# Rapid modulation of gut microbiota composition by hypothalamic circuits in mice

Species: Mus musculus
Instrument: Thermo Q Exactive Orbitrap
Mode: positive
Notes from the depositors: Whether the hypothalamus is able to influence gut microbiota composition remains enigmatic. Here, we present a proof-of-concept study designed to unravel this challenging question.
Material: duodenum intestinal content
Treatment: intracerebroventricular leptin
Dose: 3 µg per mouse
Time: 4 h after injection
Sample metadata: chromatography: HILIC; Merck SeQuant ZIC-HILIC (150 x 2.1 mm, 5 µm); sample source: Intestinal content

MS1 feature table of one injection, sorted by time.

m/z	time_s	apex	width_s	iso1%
144.0655	559	8.7e5	13	-
86.0964	559	7.7e5	29	-
461.2602	559	5.9e5	16	-
371.2284	559	4.3e5	13	-
430.2657	559	4.1e5	13	-
129.1022	559	3.6e5	16	-
142.1225	559	2.9e5	23	-
344.1636	559	2.5e5	13	-
358.1968	559	2.2e5	20	-
138.0679	559	2.1e5	20	-
226.1184	559	1.6e5	59	-
297.1442	559	1.5e5	20	-
162.0582	559	1.2e5	75	-
300.2019	559	1.1e5	29	-
213.9828	559	1.0e5	55	-
172.9563	559	1.0e5	29	-
444.2812	559	8.4e4	16	-
442.2652	559	8.3e4	39	-
111.0917	559	4.8e4	20	-
239.1488	559	4.6e4	23	-
261.1442	562	1.5e6	20	-
202.1185	562	1.4e6	20	8
146.1174	562	1.3e6	23	-
217.1546	562	6.9e5	10	-
357.2128	562	6.2e5	26	18
274.1758	562	3.9e5	23	-
401.2389	562	3.2e5	23	-
130.1087	562	2.2e5	87	-
352.1863	562	1.3e5	20	-
216.1421	562	1.3e5	26	-
717.3344	562	1.1e5	16	-
247.1110	562	9.6e4	26	-
70.0650	562	9.0e4	36	-
391.1984	562	8.4e4	20	-
140.0818	562	7.4e4	42	-
212.1491	562	6.3e4	36	-
534.3279	562	6.2e4	23	-
424.2632	562	6.2e4	16	-
117.0739	562	5.7e4	20	-
95.0565	562	5.2e4	16	-
477.2817	566	6.8e5	13	-
389.2389	566	5.6e5	20	-
304.1862	566	5.0e5	42	-
419.2499	566	1.8e5	20	-
432.2798	566	8.5e4	97	-
100.0392	566	6.8e4	46	-
124.0757	566	4.3e4	16	-
306.2790	566	4.2e4	33	-
377.1848	569	1.3e6	10	-
128.0818	569	1.3e6	13	-
74.0965	569	1.2e6	55	-
176.1644	569	8.4e5	13	-
182.9851	569	8.3e5	65	-
86.0600	569	5.8e5	16	-
446.2605	569	4.5e5	20	-
87.0441	569	4.3e5	10	-
88.0393	569	3.5e5	96	-
111.0554	569	3.1e5	26	-
150.1123	569	3.0e5	10	-
134.1173	569	1.9e5	16	-
142.1105	569	8.3e4	20	-
102.1277	569	7.6e4	72	-
81.0253	569	7.2e4	65	-
502.4976	569	5.8e4	65	-
256.1750	569	4.7e4	39	-
409.3136	569	4.5e4	20	-
112.0869	569	4.1e4	16	-
456.2812	572	1.4e6	13	24
215.1389	572	1.2e6	29	-
397.2442	572	7.7e5	20	21
145.1336	572	6.7e5	13	-
330.2019	572	6.1e5	26	16
417.2340	572	5.1e5	16	-
373.2442	572	3.6e5	10	-
460.2759	572	2.5e5	16	-
346.1968	572	1.7e5	16	-
81.0472	572	1.3e5	59	-
184.9855	572	9.5e4	74	-
224.0115	572	8.3e4	36	-
169.0971	572	5.8e4	49	-
132.0650	572	4.8e4	33	-
101.0597	576	1.7e6	10	-
73.0842	576	1.6e6	10	-
295.1286	576	7.3e5	16	-
247.1286	576	7.1e5	23	-
462.2347	576	5.2e5	20	-
759.5717	576	4.9e5	13	-
123.1026	576	4.5e5	10	-
423.2596	576	3.5e5	26	-
378.1656	576	3.1e5	13	-
403.2181	576	2.7e5	20	-
96.0808	576	2.3e5	16	-
201.1233	576	1.5e5	29	-
292.1320	576	1.3e5	26	-
376.1858	576	1.2e5	23	-
138.9951	576	1.1e5	33	-
474.1982	576	1.0e5	39	-
100.1121	576	7.4e4	32	-
96.0444	576	6.6e4	33	-
380.1810	576	6.5e4	33	-
231.1702	576	5.4e4	23	-
118.0919	579	1.3e6	13	-
118.1201	579	1.2e6	16	-
144.9821	579	1.1e6	65	-
159.1127	579	1.0e6	13	-
118.0932	579	8.2e5	13	-
644.3608	579	6.0e5	13	-
318.1655	579	5.0e5	16	-
587.3394	579	4.8e5	16	-
136.0427	579	4.5e5	13	-
782.5689	579	3.0e5	46	-
703.3195	579	3.0e5	16	50
164.1281	579	2.8e5	13	-
102.0663	579	1.7e5	45	-
217.1180	579	1.4e5	13	-
125.1068	579	1.4e5	16	-
110.0600	579	8.6e4	65	-
110.0545	579	8.3e4	36	-
153.1022	579	7.7e4	46	-
104.1110	579	6.8e4	19	-
359.2284	582	1.0e6	13	13
272.1602	582	8.6e5	16	-
336.1583	582	6.4e5	13	-
187.1076	582	2.3e5	49	-
486.2917	582	2.1e5	13	-
242.1498	582	9.8e4	16	-
180.1018	582	8.1e4	42	-
184.0639	585	1.3e6	13	-
246.1446	585	9.0e5	13	-
613.2814	585	5.6e5	16	25
361.2077	585	4.6e5	10	-
472.2762	585	4.6e5	16	-
465.2012	585	2.7e5	16	-
490.2871	585	2.3e5	13	-
136.0869	585	1.2e5	13	-
106.0525	585	1.1e5	59	-
464.2170	585	7.9e4	16	-
343.1973	588	1.2e6	13	16
261.1443	588	1.1e6	10	-
279.1337	588	9.2e5	16	13
294.1445	588	8.3e5	10	-
377.1816	588	7.5e5	10	-
142.1227	588	7.0e5	13	-
116.0819	588	6.3e5	13	-
332.1811	588	4.6e5	32	-
148.0604	588	3.8e5	13	-
139.0502	588	2.3e5	39	-
416.2500	588	2.3e5	26	-
458.2606	588	2.1e5	19	-
531.3124	588	1.9e5	16	-
389.2029	588	1.9e5	13	-
173.0920	588	1.0e5	68	-
177.0870	592	1.7e6	16	-
203.1390	592	1.4e6	13	-
158.1175	592	1.2e6	13	-
587.3034	592	9.3e5	13	-
290.1707	592	8.8e5	13	-
146.9803	592	5.1e5	68	-
430.2657	592	4.8e5	13	-
447.2446	592	3.4e5	10	-
306.1445	592	3.3e5	13	-
344.1813	592	3.2e5	13	-
454.2660	592	2.2e5	26	-
331.1970	592	2.2e5	19	-
492.2450	592	2.1e5	32	-
334.1969	592	2.1e5	13	-
555.3132	592	1.9e5	38	-
200.1031	592	1.5e5	13	-
413.2392	592	1.3e5	13	-
173.1285	592	9.9e4	16	-
84.0662	592	9.2e4	23	-
409.2435	592	7.5e4	36	-
96.0574	592	6.8e4	55	-
122.0600	592	6.0e4	62	-
324.1551	595	1.4e6	13	-
191.1048	595	1.4e6	16	-
531.2777	595	6.3e5	13	-
118.0647	595	5.6e5	22	-
96.0637	598	5.5e5	456	-
414.2341	598	4.4e5	16	-
60.0811	598	4.4e5	74	-
446.2604	598	4.3e5	16	-
197.0008	598	1.3e5	32	-
176.1392	601	4.2e5	9	-
113.0710	601	1.8e5	57	-
154.0861	601	1.5e5	51	-
85.0671	601	8.7e4	148	-
231.1449	605	5.8e5	13	-
156.0421	605	5.0e5	13	-
282.1193	605	5.0e5	13	-
192.1016	605	2.5e5	19	-
82.0418	605	2.3e5	260	-
108.0575	605	1.7e5	100	-
80.0369	605	9.3e4	48	-
86.0236	605	8.4e4	35	-
317.1815	608	9.9e5	13	8
177.1345	608	6.4e5	13	-
481.3129	608	6.3e5	13	-
145.1084	608	5.1e5	16	-
117.1026	608	4.0e5	19	-
